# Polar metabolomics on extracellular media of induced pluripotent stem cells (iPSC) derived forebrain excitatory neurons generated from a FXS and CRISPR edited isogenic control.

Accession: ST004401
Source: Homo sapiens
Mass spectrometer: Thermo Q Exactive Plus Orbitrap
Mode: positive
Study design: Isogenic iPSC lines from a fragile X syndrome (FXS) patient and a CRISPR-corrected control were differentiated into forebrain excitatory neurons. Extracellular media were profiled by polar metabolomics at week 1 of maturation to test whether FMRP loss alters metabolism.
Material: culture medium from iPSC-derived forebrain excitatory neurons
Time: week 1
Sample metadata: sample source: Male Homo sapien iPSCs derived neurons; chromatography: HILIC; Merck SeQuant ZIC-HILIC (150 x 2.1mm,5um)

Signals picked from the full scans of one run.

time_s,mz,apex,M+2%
723,151.035,6.7e4,-
723,291.068,2.6e4,-
723,202.108,2.5e4,-
723,134.081,2.4e4,-
723,200.201,2.1e4,-
723,132.056,2.0e4,-
723,164.070,1.9e4,-
724,154.948,2.7e4,-
724,168.946,2.6e4,-
724,429.279,2.6e4,-
724,221.023,2.2e4,-
724,358.233,2.0e4,-
724,146.154,1.8e4,-
724,170.093,1.6e4,-
726,118.092,7.1e4,-
726,123.007,2.1e4,-
726,199.108,2.0e4,-
727,155.982,7.9e4,-
727,143.011,2.8e4,-
727,181.097,2.4e4,-
728,97.992,4.4e5,-
728,212.106,3.9e4,-
728,684.202,3.1e4,-
728,188.942,2.8e4,-
730,180.138,3.1e4,-
730,239.932,3.1e4,-
730,117.139,2.2e4,-
730,155.107,1.7e4,-
731,202.922,1.2e5,-
731,105.074,2.3e4,-
731,182.032,2.2e4,-
733,120.972,1.1e5,-
733,197.008,1.1e5,-
733,199.041,2.6e4,-
733,198.008,2.4e4,-
733,104.037,2.1e4,-
733,190.134,1.9e4,-
733,221.017,1.9e4,-
733,107.050,1.9e4,-
733,221.186,1.6e4,-
734,111.056,2.6e5,-
734,162.929,8.3e4,-
734,220.920,5.8e4,-
734,223.954,4.2e4,-
734,212.986,3.0e4,-
734,316.188,2.3e4,-
734,179.997,2.1e4,-
734,198.906,1.9e4,-
734,182.118,1.7e4,-
734,118.045,1.6e4,-
736,186.944,1.4e5,-
736,118.099,3.2e4,-
736,188.107,2.6e4,-
736,160.116,2.3e4,-
736,142.098,2.2e4,-
736,231.983,2.1e4,-
736,244.934,1.8e4,-
737,195.974,9.5e4,-
737,94.046,2.8e4,-
737,163.033,2.2e4,-
737,83.050,1.9e4,-
737,229.236,1.8e4,-
737,124.038,1.8e4,-
737,119.093,1.6e4,-
739,203.007,7.7e4,-
739,171.959,5.1e4,-
739,241.180,3.5e4,-
739,169.072,3.4e4,-
739,206.025,3.2e4,-
739,253.965,2.9e4,-
739,106.053,2.6e4,-
739,172.146,2.5e4,-
740,137.984,1.1e5,-
740,308.886,1.8e4,-
742,164.107,2.9e4,-
742,261.946,2.5e4,-
742,166.097,2.0e4,-
742,140.997,2.0e4,-
742,105.954,1.8e4,-
743,124.041,1.8e5,-
743,173.165,3.8e4,-
743,183.168,3.1e4,-
743,194.940,2.5e4,-
743,108.081,2.3e4,-
743,122.970,1.6e4,-
746,159.100,2.9e4,-
746,242.175,2.6e4,-
747,147.065,2.5e4,-
747,200.201,2.5e4,-
747,195.113,2.2e4,-
747,160.133,2.1e4,-
747,195.138,1.8e4,-
749,331.016,3.4e4,-
749,107.049,3.0e4,-
749,192.102,2.5e4,-
749,227.102,2.4e4,-
750,146.165,1.1e5,-
750,273.142,1.1e5,-
750,249.067,9.7e4,-
750,174.149,3.7e4,-
750,289.041,2.9e4,-
750,140.071,2.0e4,-
752,70.066,2.1e5,-
752,156.042,1.1e5,-
752,225.052,1.0e5,-
752,199.176,2.3e4,-
752,758.220,2.1e4,-
753,267.059,3.0e4,-
753,123.092,2.9e4,-
753,154.053,2.9e4,-
753,444.237,2.7e4,-
753,199.116,2.5e4,-
753,111.094,2.2e4,-
755,104.071,3.7e5,-
755,234.133,3.1e5,-
755,215.139,2.4e5,-
755,283.043,4.4e4,-
755,197.129,4.1e4,-
755,228.119,3.4e4,-
755,126.103,3.1e4,-
755,186.149,2.6e4,-
756,226.086,1.9e5,-
756,252.157,6.4e4,-
756,216.123,6.4e4,-
756,212.104,6.1e4,-
756,505.257,5.1e4,-
756,112.059,2.5e4,-
757,315.188,2.2e5,15
757,198.112,2.0e5,-
757,147.119,8.6e4,-
757,266.079,6.5e4,-
757,365.105,5.0e4,-
757,205.086,4.1e4,-
757,338.172,4.0e4,-
757,499.253,4.0e4,-
757,283.165,3.1e4,-
757,252.049,3.0e4,-
757,244.059,2.6e4,-
757,155.107,2.5e4,-
757,87.045,2.5e4,-
757,113.060,2.1e4,-
759,209.075,1.9e5,-
759,331.165,1.6e5,-
759,359.164,1.0e5,-
759,212.087,9.4e4,-
759,353.147,8.7e4,-
759,477.271,5.1e4,-
759,147.056,2.8e4,-
760,83.061,3.1e5,-
760,153.133,2.6e5,-
760,112.076,1.1e5,-
760,582.273,1.1e5,-
760,101.108,1.0e5,-
760,267.065,3.6e4,-
760,216.066,2.8e4,-
760,286.237,2.7e4,-
760,185.128,2.5e4,-
760,74.077,2.3e4,-
762,96.081,2.9e5,-
762,136.106,1.9e5,-
762,337.169,1.6e5,-
762,214.099,1.3e5,-
762,148.110,1.2e5,-
762,265.139,9.2e4,-
762,251.135,9.2e4,-
762,284.077,6.4e4,-
762,377.162,5.2e4,-
762,521.235,5.0e4,-
762,435.146,3.5e4,-
762,402.164,3.2e4,-
762,393.139,3.1e4,-
762,149.071,3.1e4,-
762,311.035,3.1e4,-
762,483.276,3.1e4,-
762,315.039,2.9e4,-
762,220.170,2.6e4,-
762,324.217,2.4e4,-
762,157.074,2.4e4,-
762,275.175,2.2e4,-
763,169.095,2.9e5,-
763,263.146,2.0e5,-
763,210.109,1.9e5,-
763,89.098,1.1e5,-
763,212.106,1.1e5,-
763,600.283,9.4e4,-
763,423.183,9.3e4,-
763,215.094,5.2e4,-
763,82.066,5.0e4,-
763,291.024,3.8e4,-
763,413.164,3.8e4,-
763,399.157,3.3e4,-
763,349.138,2.8e4,-
763,196.133,2.7e4,-
763,373.322,2.4e4,-
763,162.097,2.3e4,-
765,250.051,3.7e5,-
765,267.113,9.3e4,-
765,212.084,8.9e4,-
765,148.113,2.7e4,-
765,326.280,2.6e4,-
